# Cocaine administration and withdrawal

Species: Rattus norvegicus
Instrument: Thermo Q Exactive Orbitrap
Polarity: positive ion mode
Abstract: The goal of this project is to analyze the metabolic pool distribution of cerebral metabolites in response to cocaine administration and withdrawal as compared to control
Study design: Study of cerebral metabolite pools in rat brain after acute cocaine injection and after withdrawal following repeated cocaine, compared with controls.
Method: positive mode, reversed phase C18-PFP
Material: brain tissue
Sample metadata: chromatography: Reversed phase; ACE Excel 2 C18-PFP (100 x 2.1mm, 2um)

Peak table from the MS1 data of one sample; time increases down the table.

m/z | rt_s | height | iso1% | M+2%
949.6 | 38 | 6.2e4 | - | -
892.4 | 38 | 6.2e4 | 56 | -
826.9 | 38 | 6.2e4 | - | -
974.5 | 38 | 6.0e4 | - | -
903.8 | 38 | 5.9e4 | - | -
987.9 | 38 | 5.9e4 | 70 | -
831.4 | 38 | 5.8e4 | 57 | -
856.5 | 38 | 5.8e4 | 84 | -
881.3 | 38 | 5.5e4 | 76 | -
840.8 | 38 | 5.4e4 | - | -
985.8 | 38 | 5.4e4 | - | -
661.3 | 38 | 5.4e4 | - | -
791.2 | 38 | 5.3e4 | - | -
562.1 | 38 | 5.3e4 | - | -
683.9 | 38 | 5.3e4 | - | -
939.7 | 38 | 5.1e4 | 71 | -
752.2 | 38 | 5.1e4 | 63 | -
984.5 | 38 | 5.1e4 | - | -
914.2 | 38 | 5.1e4 | 74 | -
860.1 | 38 | 5.1e4 | 75 | -
981.0 | 38 | 5.0e4 | 87 | -
805.6 | 38 | 5.0e4 | - | -
916.7 | 38 | 5.0e4 | - | -
979.0 | 38 | 4.9e4 | 94 | -
983.0 | 38 | 4.9e4 | - | -
728.7 | 38 | 4.9e4 | - | -
945.2 | 38 | 4.9e4 | - | -
710.5 | 38 | 4.9e4 | - | -
918.5 | 38 | 4.8e4 | 83 | -
649.8 | 38 | 4.8e4 | - | -
585.1 | 38 | 4.8e4 | - | -
964.3 | 38 | 4.8e4 | - | -
736.4 | 38 | 4.8e4 | 61 | -
804.5 | 38 | 4.8e4 | - | -
586.2 | 38 | 4.7e4 | - | -
637.9 | 38 | 4.7e4 | - | -
989.8 | 38 | 4.6e4 | - | -
633.9 | 38 | 4.6e4 | - | -
693.6 | 38 | 4.5e4 | - | -
781.8 | 38 | 4.5e4 | - | -
961.7 | 38 | 4.5e4 | - | -
898.1 | 38 | 4.4e4 | - | -
730.0 | 38 | 4.4e4 | - | -
571.9 | 38 | 4.3e4 | - | -
811.0 | 38 | 4.3e4 | - | -
852.6 | 38 | 4.3e4 | - | -
779.7 | 38 | 4.3e4 | - | -
653.8 | 38 | 4.3e4 | - | -
218.1 | 38 | 4.2e4 | - | -
705.5 | 38 | 4.1e4 | - | -
626.7 | 38 | 4.0e4 | - | -
473.8 | 38 | 4.0e4 | - | -
900.1 | 38 | 4.0e4 | - | -
996.6 | 38 | 3.9e4 | 63 | -
660.6 | 38 | 3.9e4 | - | -
837.6 | 38 | 3.9e4 | - | -
873.4 | 38 | 3.9e4 | - | -
628.8 | 38 | 3.9e4 | - | -
557.4 | 38 | 3.9e4 | - | -
847.2 | 38 | 3.8e4 | 78 | -
302.0 | 38 | 3.8e4 | - | -
203.1 | 38 | 3.8e4 | - | -
617.9 | 38 | 3.8e4 | - | -
681.2 | 38 | 3.8e4 | - | -
817.8 | 38 | 3.8e4 | - | -
549.8 | 38 | 3.7e4 | - | -
616.8 | 38 | 3.7e4 | - | -
667.8 | 38 | 3.7e4 | - | -
834.9 | 38 | 3.7e4 | - | -
796.5 | 38 | 3.6e4 | - | -
824.1 | 38 | 3.6e4 | - | -
818.9 | 38 | 3.6e4 | - | -
641.6 | 38 | 3.5e4 | - | -
497.7 | 38 | 3.5e4 | - | -
901.7 | 38 | 3.5e4 | - | -
926.4 | 38 | 3.5e4 | - | -
595.7 | 38 | 3.5e4 | - | -
952.8 | 38 | 3.5e4 | - | -
518.3 | 38 | 3.5e4 | - | -
889.1 | 38 | 3.5e4 | - | -
835.9 | 38 | 3.3e4 | - | -
843.8 | 38 | 3.3e4 | - | -
875.8 | 38 | 3.3e4 | - | -
691.7 | 38 | 3.2e4 | - | -
584.2 | 38 | 3.2e4 | - | -
637.0 | 38 | 3.2e4 | - | -
690.8 | 38 | 3.1e4 | - | -
862.7 | 38 | 3.0e4 | - | -
846.6 | 38 | 3.0e4 | - | -
915.7 | 38 | 3.0e4 | - | -
843.2 | 38 | 2.8e4 | - | -
182.1 | 38 | 2.8e4 | - | -
318.2 | 38 | 8.1e4 | - | -
238.1 | 38 | 7.0e4 | - | -
957.9 | 38 | 6.1e4 | - | -
735.6 | 38 | 5.8e4 | - | -
911.4 | 38 | 5.3e4 | - | -
853.7 | 38 | 5.1e4 | 74 | -
970.9 | 38 | 4.8e4 | - | -
996.2 | 38 | 4.7e4 | - | -
